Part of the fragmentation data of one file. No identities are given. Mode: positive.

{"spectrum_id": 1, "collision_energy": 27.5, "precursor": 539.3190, "mz": [55.0549, 67.0550, 69.0705, 79.0548, 81.0706, 91.0546, 93.0705, 95.0859, 105.0701, 119.0856, 131.0857, 133.1009, 143.0854, 155.0855, 169.1009, 171.1163, 447.3269, 539.3170], "intensity": [10, 15, 12, 17, 16, 15, 16, 13, 14, 12, 10, 10, 11, 11, 11, 10, 16, 1000]}

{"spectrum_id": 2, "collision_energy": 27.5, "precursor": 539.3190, "mz": [67.0551, 79.0550, 145.1010, 301.0622, 332.1437, 447.3256, 539.3185], "intensity": [7, 6, 5, 5, 5, 5, 1000]}

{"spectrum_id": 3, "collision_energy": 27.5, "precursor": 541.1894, "mz": [135.0443, 163.0390, 164.0418, 181.0499, 353.1209, 481.1711, 541.1887], "intensity": [5, 15, 5, 9, 36, 6, 1000]}

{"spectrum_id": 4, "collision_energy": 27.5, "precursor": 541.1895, "mz": [70.0658, 85.0291, 135.0438, 145.0287, 163.0387, 164.0421, 181.0495, 353.1196, 481.1675, 541.1886], "intensity": [5, 6, 9, 6, 53, 32, 5, 27, 12, 1000]}

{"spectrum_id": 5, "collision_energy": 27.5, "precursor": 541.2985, "mz": [69.0337, 81.0336, 85.0290, 87.0076, 95.0853, 97.0282, 105.0182, 109.0282, 127.0390, 145.0482, 163.0378, 379.2452, 380.2508, 541.2988], "intensity": [14, 16, 32, 13, 11, 12, 14, 11, 38, 17, 20, 1000, 35, 766]}

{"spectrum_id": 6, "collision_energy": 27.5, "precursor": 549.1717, "mz": [211.0862, 213.1018, 225.1019, 226.0734, 227.0814, 241.0968, 242.1043, 255.1125, 257.1282, 267.1126, 268.1204, 296.1148, 313.1179, 314.1253, 342.1205, 489.1500, 517.1448, 549.1737], "intensity": [143, 151, 165, 152, 203, 185, 190, 128, 219, 130, 144, 160, 376, 165, 617, 295, 1000, 565]}

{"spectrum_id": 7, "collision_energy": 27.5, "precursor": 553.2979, "mz": [82.0700, 96.1170, 106.0272, 136.0728, 157.8188, 185.0421, 259.0781, 331.0984, 553.2980], "intensity": [7, 8, 9, 9, 8, 10, 12, 12, 1000]}

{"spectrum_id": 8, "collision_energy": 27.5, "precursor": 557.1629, "mz": [92.9761, 129.0702, 137.0597, 138.0629, 157.0652, 158.0681, 189.0911, 205.0862, 217.0855, 218.0895, 235.0960, 236.1001, 292.1033, 324.1297, 330.1402, 342.1400, 530.8537, 557.1607], "intensity": [45, 46, 306, 116, 70, 53, 131, 89, 133, 95, 151, 130, 69, 97, 51, 54, 46, 1000]}

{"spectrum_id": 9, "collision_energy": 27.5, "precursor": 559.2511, "mz": [67.0548, 79.0550, 81.0703, 91.0548, 105.0701, 107.0857, 117.0699, 123.0416, 131.0855, 161.0594, 223.0938, 224.0970, 264.1205, 285.1085, 359.1461, 360.1492, 400.1766, 559.2457], "intensity": [13, 10, 11, 30, 14, 11, 15, 41, 13, 11, 1000, 18, 15, 15, 728, 20, 12, 41]}

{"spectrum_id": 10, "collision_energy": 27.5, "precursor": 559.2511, "mz": [67.0548, 79.0550, 81.0703, 91.0548, 105.0701, 107.0857, 117.0699, 123.0416, 131.0855, 161.0594, 223.0938, 224.0970, 264.1205, 285.1085, 359.1461, 360.1492, 400.1766, 559.2457], "intensity": [13, 10, 11, 30, 14, 11, 15, 41, 13, 11, 1000, 18, 15, 15, 728, 20, 12, 41]}

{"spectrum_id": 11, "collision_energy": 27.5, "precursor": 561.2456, "mz": [67.0550, 70.0546, 83.0502, 91.0547, 95.0499, 105.0703, 109.0661, 114.9187, 131.0848, 186.9141, 211.7961, 239.0678, 277.2155, 361.1407, 473.0498, 561.2452], "intensity": [36, 38, 18, 36, 39, 33, 18, 21, 24, 18, 19, 850, 20, 813, 21, 1000]}

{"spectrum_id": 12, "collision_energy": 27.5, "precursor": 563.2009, "mz": [56.9656, 84.9603, 98.9758, 110.9755, 116.9862, 128.9860, 143.0015, 158.9966, 161.0118, 170.9964, 177.0072, 189.0067, 219.0175, 237.0279, 389.1481, 503.1798, 504.1797, 563.2026], "intensity": [85, 40, 301, 71, 117, 81, 39, 76, 40, 50, 76, 55, 127, 188, 442, 1000, 40, 64]}
